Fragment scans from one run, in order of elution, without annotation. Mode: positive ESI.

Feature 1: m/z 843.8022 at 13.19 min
**tall (above 25% of base peak)** 210.185 227.212
**medium (5-25%)** 217.812

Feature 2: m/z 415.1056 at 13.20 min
**tall (above 25% of base peak)** 357.147
**medium (5-25%)** 80.948 398.173
**short (below 5%)** 357.096

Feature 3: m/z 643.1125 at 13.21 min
**tall (above 25% of base peak)** 371.163
**medium (5-25%)** 90.977 303.335 439.153

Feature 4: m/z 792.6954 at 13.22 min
**tall (above 25% of base peak)** 511.424 513.438 792.695
**medium (5-25%)** 154.123 217.751
**short (below 5%)** 78.907 88.075 155.126 171.150 172.153 303.317 303.350 385.180 510.365 786.181

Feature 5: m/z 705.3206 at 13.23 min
**tall (above 25% of base peak)** 357.147 371.163
**medium (5-25%)** 218.048 218.075 412.187 705.319
**short (below 5%)** 303.325

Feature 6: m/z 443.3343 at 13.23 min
**tall (above 25% of base peak)** 443.335
**medium (5-25%)** 216.975 217.001 303.331 385.179
**short (below 5%)** 80.948 128.969 153.191

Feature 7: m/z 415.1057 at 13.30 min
**tall (above 25% of base peak)** 357.147
**medium (5-25%)** 80.948 398.172

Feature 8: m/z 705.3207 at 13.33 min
**tall (above 25% of base peak)** 357.147 371.163
**medium (5-25%)** 412.187 705.314
**short (below 5%)** 398.170

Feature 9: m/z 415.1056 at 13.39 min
**tall (above 25% of base peak)** 357.147
**medium (5-25%)** 80.948 82.945 303.337 357.096 398.173

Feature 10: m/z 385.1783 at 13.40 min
**tall (above 25% of base peak)** 385.179
**short (below 5%)** 87.954 105.067 174.076

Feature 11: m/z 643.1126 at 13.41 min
**tall (above 25% of base peak)** 371.162
**medium (5-25%)** 90.977 216.974 217.000 439.148
**short (below 5%)** 412.190

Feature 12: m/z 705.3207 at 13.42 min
**tall (above 25% of base peak)** 357.147 371.162
**medium (5-25%)** 224.047 371.212 412.187 705.325
**short (below 5%)** 74.097 76.925 398.173 564.006

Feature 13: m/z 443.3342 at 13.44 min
**tall (above 25% of base peak)** 443.335
**medium (5-25%)** 80.949 220.867 385.181
**short (below 5%)** 164.016 225.284 437.755

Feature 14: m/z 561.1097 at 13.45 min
**tall (above 25% of base peak)** 357.147
**medium (5-25%)** 219.079 425.134
**short (below 5%)** 74.097

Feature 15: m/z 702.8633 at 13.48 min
**tall (above 25% of base peak)** 90.977 158.964 226.951 371.162
**medium (5-25%)** 226.974 362.923 394.718 439.146

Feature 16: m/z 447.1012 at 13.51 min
**tall (above 25% of base peak)** 142.939 311.126
**medium (5-25%)** 90.977 222.187 303.334
**short (below 5%)** 304.859

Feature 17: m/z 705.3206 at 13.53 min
**tall (above 25% of base peak)** 217.253 357.148 371.163
**medium (5-25%)** 303.331 412.187 590.000 624.741 705.310
**short (below 5%)** 74.097 555.414

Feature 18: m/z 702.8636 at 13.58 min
**tall (above 25% of base peak)** 90.977 158.964 226.951 371.162
**medium (5-25%)** 153.928 357.145

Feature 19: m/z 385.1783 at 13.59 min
**tall (above 25% of base peak)** 385.179
**short (below 5%)** 149.816 245.000

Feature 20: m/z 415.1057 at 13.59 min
**tall (above 25% of base peak)** 80.948 357.147
**medium (5-25%)** 74.097 82.945 90.977
**short (below 5%)** 219.940 357.097

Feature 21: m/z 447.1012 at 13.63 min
**tall (above 25% of base peak)** 142.939 311.126
**medium (5-25%)** 90.977 104.863 106.951 131.082 218.931 218.955 230.125
**short (below 5%)** 157.873

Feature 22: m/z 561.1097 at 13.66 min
**tall (above 25% of base peak)** 357.148
**medium (5-25%)** 90.977 220.022 425.134
**short (below 5%)** 74.097 100.093 123.941 175.803 200.177 323.709 354.015 357.097 554.689

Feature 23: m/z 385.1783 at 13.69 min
**tall (above 25% of base peak)** 385.178
**short (below 5%)** 86.885 174.076 280.070 303.330

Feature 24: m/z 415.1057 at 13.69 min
**tall (above 25% of base peak)** 80.948 357.147
**medium (5-25%)** 74.097 82.945 90.977 303.320
**short (below 5%)** 199.774 250.073

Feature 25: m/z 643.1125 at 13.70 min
**tall (above 25% of base peak)** 371.163
**medium (5-25%)** 90.977 439.146

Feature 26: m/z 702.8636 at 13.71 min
**tall (above 25% of base peak)** 90.977 158.964 226.951 371.162
**medium (5-25%)** 373.161
**short (below 5%)** 96.919 221.192

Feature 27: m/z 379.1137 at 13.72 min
**tall (above 25% of base peak)** 142.939 217.018 311.126
**medium (5-25%)** 303.321
**short (below 5%)** 183.848 316.389

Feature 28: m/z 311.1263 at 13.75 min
**tall (above 25% of base peak)** 142.939 311.126
**medium (5-25%)** 217.805 217.831

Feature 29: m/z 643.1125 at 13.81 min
**tall (above 25% of base peak)** 371.163
**medium (5-25%)** 90.977 439.150

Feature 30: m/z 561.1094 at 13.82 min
**tall (above 25% of base peak)** 357.147
**medium (5-25%)** 74.097 224.108 357.097 425.133
**short (below 5%)** 427.060

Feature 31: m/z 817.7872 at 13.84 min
**tall (above 25% of base peak)** 182.154 199.180
**medium (5-25%)** 446.400 463.426

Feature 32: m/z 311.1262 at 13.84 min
**tall (above 25% of base peak)** 142.939 217.257 311.126
**short (below 5%)** 303.332

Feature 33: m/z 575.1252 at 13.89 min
**tall (above 25% of base peak)** 371.162
**medium (5-25%)** 439.153

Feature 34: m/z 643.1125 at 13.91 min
**tall (above 25% of base peak)** 371.163
**medium (5-25%)** 90.977 158.963 217.844 217.871 439.152

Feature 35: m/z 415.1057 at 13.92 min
**tall (above 25% of base peak)** 80.948 357.146
**medium (5-25%)** 73.029 82.945 111.985 174.922 185.782 247.014 284.211 303.346 355.150 396.233 398.173

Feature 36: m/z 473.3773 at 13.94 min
**tall (above 25% of base peak)** 90.977 404.201 427.218
**medium (5-25%)** 74.097 80.948 82.946 203.000 248.879 262.022 303.318 303.350 306.778 357.147 359.141 403.198

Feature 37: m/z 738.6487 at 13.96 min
**tall (above 25% of base peak)** 80.948 90.977 158.964 216.923 226.951 272.944 371.163
**medium (5-25%)** 204.957 222.909 262.915 357.146 372.162 385.174 387.131 399.185 457.375 738.639
**short (below 5%)** 222.886 373.162 661.771

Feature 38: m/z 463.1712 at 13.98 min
**tall (above 25% of base peak)** 397.113 417.139 435.149 440.155
**medium (5-25%)** 91.055 375.092 377.087 379.103 381.122 383.097 395.097 399.129 420.129 422.144 458.166 463.168
**short (below 5%)** 105.070 177.000 254.976 295.115 355.066 369.083

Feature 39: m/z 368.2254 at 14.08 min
**tall (above 25% of base peak)** 368.226
**medium (5-25%)** 130.078 171.011 185.027
**short (below 5%)** 203.113

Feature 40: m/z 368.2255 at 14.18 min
**tall (above 25% of base peak)** 368.225
**medium (5-25%)** 55.055 69.071 171.011 175.911 185.026 209.808 252.281
**short (below 5%)** 67.018 152.892

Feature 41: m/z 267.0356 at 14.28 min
**tall (above 25% of base peak)** 51.941 67.936 73.047 91.058 203.881 219.876 223.906 261.885
**medium (5-25%)** 60.895 85.976 155.193 161.930 227.027 247.279 252.984 265.021

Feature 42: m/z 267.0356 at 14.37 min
**tall (above 25% of base peak)** 51.940 67.935 73.047 91.058 113.964 203.881 219.875 224.752 229.002 249.051 261.885 267.032
**medium (5-25%)** 58.035 74.039 97.948 131.974

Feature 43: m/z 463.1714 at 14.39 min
**tall (above 25% of base peak)** 217.874 397.113 417.139 435.150 440.155
**medium (5-25%)** 91.055 303.326 307.252 377.088 383.097 395.096 399.129 458.166
**short (below 5%)** 54.085 369.080 375.090

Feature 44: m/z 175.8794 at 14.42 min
**tall (above 25% of base peak)** 134.853
**medium (5-25%)** 57.071 82.053 131.000 135.079 149.011 151.938 152.863 152.939 175.880
**short (below 5%)** 93.902 94.053 95.061

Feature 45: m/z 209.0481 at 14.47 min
**tall (above 25% of base peak)** 203.938 209.047
**medium (5-25%)** 72.938 73.047 82.053 111.967 113.964 117.960 125.082 131.974 155.974 163.897 167.055 185.928 192.982 203.881 207.033

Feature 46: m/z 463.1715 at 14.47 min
**tall (above 25% of base peak)** 217.875 395.097 397.113 417.140 435.150 440.155
**medium (5-25%)** 91.054 177.000 240.957 254.977 303.325 341.047 355.066 369.082 375.065 379.096 381.122 383.098 399.127 422.143 458.165
**short (below 5%)** 52.932 94.863 105.070

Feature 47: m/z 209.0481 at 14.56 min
**tall (above 25% of base peak)** 203.938 209.048
**medium (5-25%)** 73.047 91.058 102.923 117.960 125.083 155.974 185.927 193.018 194.995 203.880 203.992 207.034

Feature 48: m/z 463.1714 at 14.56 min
**tall (above 25% of base peak)** 397.113 417.139 435.150 440.153
**medium (5-25%)** 91.055 105.071 117.070 176.999 341.049 377.086 381.120 383.096 395.043 395.097 399.128 458.162
**short (below 5%)** 126.855

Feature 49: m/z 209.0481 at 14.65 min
**tall (above 25% of base peak)** 117.960 207.033 209.047
**medium (5-25%)** 57.071 67.935 73.047 82.945 91.058 107.977 125.082 135.971 155.974 192.982 193.016 203.881 203.939

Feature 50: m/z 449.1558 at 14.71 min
**tall (above 25% of base peak)** 381.082 383.098 403.124 421.134 426.140
**medium (5-25%)** 53.990 57.003 91.055 176.999 217.979 218.005 281.100 283.114 303.331 365.084 367.110 444.151

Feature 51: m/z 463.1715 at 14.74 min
**tall (above 25% of base peak)** 395.097 397.113 417.139 435.150 440.154
**medium (5-25%)** 131.087 177.000 203.052 222.274 254.976 288.981 295.115 355.065 369.083 377.087 379.100 381.122 383.098 399.128 417.201 422.143 458.166
**short (below 5%)** 117.070 222.036 317.011 327.034

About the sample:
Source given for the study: environmental samples
MS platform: Q Exactive
Sample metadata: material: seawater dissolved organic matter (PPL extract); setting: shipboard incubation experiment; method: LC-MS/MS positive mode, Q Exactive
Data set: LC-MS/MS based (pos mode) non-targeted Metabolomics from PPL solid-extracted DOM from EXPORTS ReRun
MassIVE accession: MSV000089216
